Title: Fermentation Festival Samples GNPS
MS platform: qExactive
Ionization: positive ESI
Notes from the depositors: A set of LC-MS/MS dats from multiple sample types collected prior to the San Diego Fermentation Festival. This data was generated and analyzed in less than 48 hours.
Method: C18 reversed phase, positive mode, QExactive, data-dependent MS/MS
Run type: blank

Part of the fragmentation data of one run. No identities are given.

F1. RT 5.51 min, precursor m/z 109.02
109.065; 46,
109.076; 58,
109.101; 100

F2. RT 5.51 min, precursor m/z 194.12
107.049; 2,
111.968; 4,
119.963; 1,
135.044; 33,
136.112; 5,
141.970; 9,
142.978; 5,
147.956; 2,
170.973; 18,
194.117; 100

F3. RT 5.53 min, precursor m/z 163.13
105.034; 12,
116.966; 27,
117.070; 2,
139.982; 100,
145.065; 5

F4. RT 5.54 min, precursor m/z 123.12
100.025; 25,
123.117; 100

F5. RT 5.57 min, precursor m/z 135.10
105.070; 10,
107.050; 16,
107.086; 100,
119.085; 5

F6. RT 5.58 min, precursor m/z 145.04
103.956; 16,
104.009; 5,
121.966; 100,
122.019; 91,
131.961; 1

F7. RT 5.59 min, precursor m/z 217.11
111.044; 71,
129.070; 19,
155.070; 100,
173.081; 92,
189.125; 5

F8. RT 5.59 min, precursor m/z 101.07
101.060; 65,
101.071; 49,
101.079; 100

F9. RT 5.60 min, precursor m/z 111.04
106.015; 100

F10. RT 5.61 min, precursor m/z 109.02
109.065; 50,
109.076; 71,
109.101; 100

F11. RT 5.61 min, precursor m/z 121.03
105.070; 5,
117.092; 2,
121.029; 100

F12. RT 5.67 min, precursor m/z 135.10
105.070; 10,
107.049; 24,
107.086; 100,
119.084; 5

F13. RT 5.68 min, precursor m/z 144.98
103.956; 14,
104.009; 3,
121.966; 100,
122.019; 83,
144.982; 3

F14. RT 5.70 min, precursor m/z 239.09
105.034; 10,
201.088; 5,
229.065; 5,
239.089; 100

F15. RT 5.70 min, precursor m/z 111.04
111.045; 43,
111.081; 100,
111.092; 31

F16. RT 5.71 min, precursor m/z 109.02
109.065; 62,
109.076; 66,
109.084; 15,
109.101; 100

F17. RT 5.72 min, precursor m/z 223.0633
123.118; 6,
149.023; 100,
176.980; 27,
177.054; 8,
199.997; 29,
223.063; 16

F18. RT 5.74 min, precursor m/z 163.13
105.034; 10,
107.086; 1,
116.966; 25,
117.071; 2,
135.080; 2,
139.982; 100,
145.065; 7

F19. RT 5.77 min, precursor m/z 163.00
105.034; 8,
116.966; 23,
117.070; 2,
135.080; 1,
139.982; 100,
145.065; 5

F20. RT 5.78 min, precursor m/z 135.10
105.070; 6,
107.049; 17,
107.086; 100,
109.064; 4

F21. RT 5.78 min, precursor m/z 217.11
101.060; 11,
111.044; 56,
129.054; 8,
129.070; 10,
155.070; 100,
173.081; 91,
202.782; 5

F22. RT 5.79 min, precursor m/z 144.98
103.956; 14,
104.009; 3,
121.966; 100,
122.019; 70,
144.982; 4

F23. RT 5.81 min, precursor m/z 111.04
102.956; 100

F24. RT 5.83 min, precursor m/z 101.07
101.060; 50,
101.071; 66,
101.079; 100,
101.107; 4,
101.116; 6

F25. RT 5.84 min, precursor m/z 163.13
105.034; 9,
116.966; 30,
117.070; 1,
121.065; 1,
132.081; 1,
139.982; 100,
145.065; 5

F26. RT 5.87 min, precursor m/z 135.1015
105.070; 6,
107.049; 27,
107.086; 100,
109.065; 5

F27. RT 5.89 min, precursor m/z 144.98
103.956; 15,
104.009; 2,
121.966; 100,
122.019; 54,
144.982; 4

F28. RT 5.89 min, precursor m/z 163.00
105.034; 11,
107.086; 1,
116.966; 26,
117.070; 3,
139.982; 100,
145.065; 6

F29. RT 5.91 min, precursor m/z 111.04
106.015; 100

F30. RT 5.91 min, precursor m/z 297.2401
121.101; 6,
175.189; 4,
232.927; 16,
250.938; 6,
283.029; 6,
297.240; 100

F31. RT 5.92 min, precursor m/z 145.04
100.113; 2,
103.956; 13,
104.009; 2,
121.966; 100,
122.019; 48

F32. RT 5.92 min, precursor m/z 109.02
109.065; 60,
109.076; 69,
109.101; 100

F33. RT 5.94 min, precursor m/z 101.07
101.060; 63,
101.071; 69,
101.079; 100

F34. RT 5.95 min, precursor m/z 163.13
105.034; 9,
107.086; 1,
116.966; 24,
117.070; 2,
123.081; 1,
135.080; 1,
139.982; 100,
145.065; 7

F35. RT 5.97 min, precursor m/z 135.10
105.070; 6,
107.049; 21,
107.086; 100

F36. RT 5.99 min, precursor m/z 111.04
111.044; 49,
111.055; 18,
111.081; 100,
111.092; 45,
111.117; 5

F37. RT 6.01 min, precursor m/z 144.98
103.956; 16,
104.009; 2,
121.966; 100,
122.019; 52,
144.982; 3

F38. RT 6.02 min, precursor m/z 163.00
105.034; 14,
107.086; 1,
116.966; 26,
117.070; 4,
121.065; 1,
135.080; 1,
135.117; 1,
139.982; 100,
145.065; 8

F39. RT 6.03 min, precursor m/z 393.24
109.101; 11,
149.023; 78,
150.027; 76,
151.028; 35,
155.010; 100,
212.272; 2,
295.997; 3

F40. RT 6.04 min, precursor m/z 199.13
100.076; 36,
107.086; 4,
111.117; 100,
121.102; 5,
123.117; 4,
158.154; 6,
159.191; 4,
163.147; 4,
181.160; 6,
199.130; 71

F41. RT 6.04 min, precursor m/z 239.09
105.034; 15,
109.101; 7,
134.019; 4,
207.136; 4,
229.111; 4,
239.089; 100

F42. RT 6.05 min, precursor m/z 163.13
105.034; 15,
107.086; 1,
116.966; 28,
117.070; 4,
132.080; 1,
139.982; 100,
145.065; 9

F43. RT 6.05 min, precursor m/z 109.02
107.086; 100

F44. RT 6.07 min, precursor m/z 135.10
105.070; 11,
107.049; 23,
107.086; 100

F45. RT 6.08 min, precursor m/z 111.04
102.956; 100

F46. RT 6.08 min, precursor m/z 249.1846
150.067; 9,
161.096; 100,
193.122; 23,
249.184; 36

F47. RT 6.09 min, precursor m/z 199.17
100.076; 50,
110.885; 5,
111.117; 100,
181.122; 6

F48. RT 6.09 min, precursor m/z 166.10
105.070; 2,
115.964; 2,
124.087; 100,
125.071; 8,
139.981; 2,
142.967; 34,
142.978; 9,
148.112; 24,
166.097; 49

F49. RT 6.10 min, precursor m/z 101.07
101.060; 57,
101.071; 70,
101.079; 100

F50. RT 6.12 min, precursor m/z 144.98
103.956; 17,
104.009; 2,
121.966; 100,
122.019; 45,
144.982; 3

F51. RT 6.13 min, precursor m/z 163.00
105.034; 14,
107.071; 3,
107.086; 2,
116.966; 26,
117.070; 3,
121.065; 3,
135.080; 2,
135.117; 1,
139.982; 100,
145.065; 9

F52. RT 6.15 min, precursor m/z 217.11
101.060; 8,
111.044; 56,
129.055; 9,
129.070; 10,
138.159; 5,
155.070; 100,
173.081; 100,
199.096; 6

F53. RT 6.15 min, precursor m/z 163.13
101.096; 1,
105.034; 13,
105.070; 1,
107.071; 2,
107.086; 4,
116.966; 26,
117.070; 5,
121.101; 1,
123.081; 1,
139.982; 100,
145.065; 7

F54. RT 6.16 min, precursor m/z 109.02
109.065; 64,
109.076; 88,
109.084; 21,
109.101; 100

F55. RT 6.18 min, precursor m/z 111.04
105.937; 100

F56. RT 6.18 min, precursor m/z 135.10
105.070; 7,
107.049; 28,
107.086; 100,
109.064; 5

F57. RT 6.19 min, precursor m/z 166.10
107.050; 3,
115.965; 2,
124.087; 100,
125.071; 8,
142.967; 21,
142.978; 4,
148.112; 19,
156.957; 2,
166.097; 42

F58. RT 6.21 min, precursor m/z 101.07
101.060; 54,
101.071; 70,
101.079; 100

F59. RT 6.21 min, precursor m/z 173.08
104.009; 3,
109.102; 5,
113.898; 4,
122.019; 23,
131.930; 48,
132.003; 22,
149.940; 64,
150.014; 58,
157.178; 3,
173.078; 100

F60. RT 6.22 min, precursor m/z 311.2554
171.086; 4,
171.102; 3,
209.116; 28,
237.112; 23,
311.255; 100

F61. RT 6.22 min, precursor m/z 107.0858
105.070; 37,
107.086; 100

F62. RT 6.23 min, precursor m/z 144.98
103.956; 15,
104.009; 2,
121.966; 100,
122.019; 37,
131.962; 1,
144.982; 4

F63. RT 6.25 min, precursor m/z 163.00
101.097; 1,
105.034; 18,
107.071; 2,
107.086; 1,
116.966; 29,
117.070; 4,
121.065; 1,
123.080; 2,
132.081; 2,
135.081; 2,
139.982; 100,
145.065; 10

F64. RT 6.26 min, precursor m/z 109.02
109.065; 53,
109.076; 90,
109.084; 13,
109.101; 100

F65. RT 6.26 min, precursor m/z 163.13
105.034; 18,
107.071; 2,
107.086; 2,
116.966; 27,
117.070; 2,
121.064; 1,
132.080; 2,
135.081; 2,
139.982; 100,
145.065; 14

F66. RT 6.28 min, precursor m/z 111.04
111.044; 53,
111.056; 9,
111.067; 13,
111.081; 100,
111.092; 68

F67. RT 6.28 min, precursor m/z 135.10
105.070; 10,
107.049; 25,
107.086; 100

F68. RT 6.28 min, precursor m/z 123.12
100.025; 10,
123.117; 100

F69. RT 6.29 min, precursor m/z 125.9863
102.971; 100,
120.981; 17

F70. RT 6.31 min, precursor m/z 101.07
101.060; 59,
101.071; 75,
101.079; 100

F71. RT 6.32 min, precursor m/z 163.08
101.097; 2,
105.034; 16,
107.070; 1,
107.086; 2,
116.966; 30,
117.070; 2,
121.065; 2,
121.101; 1,
123.081; 2,
135.080; 2,
139.982; 100,
145.065; 11

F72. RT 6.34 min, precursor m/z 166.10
115.964; 3,
124.087; 100,
125.071; 9,
125.081; 2,
142.967; 19,
142.977; 4,
148.112; 19,
166.097; 48

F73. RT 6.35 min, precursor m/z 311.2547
109.101; 7,
198.233; 3,
209.118; 18,
237.112; 14,
255.122; 4,
291.864; 3,
311.254; 100

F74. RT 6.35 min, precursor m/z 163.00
105.034; 20,
105.070; 2,
107.071; 2,
107.086; 3,
113.965; 1,
116.966; 24,
117.070; 2,
121.102; 1,
132.081; 2,
135.080; 1,
139.982; 100,
145.065; 13
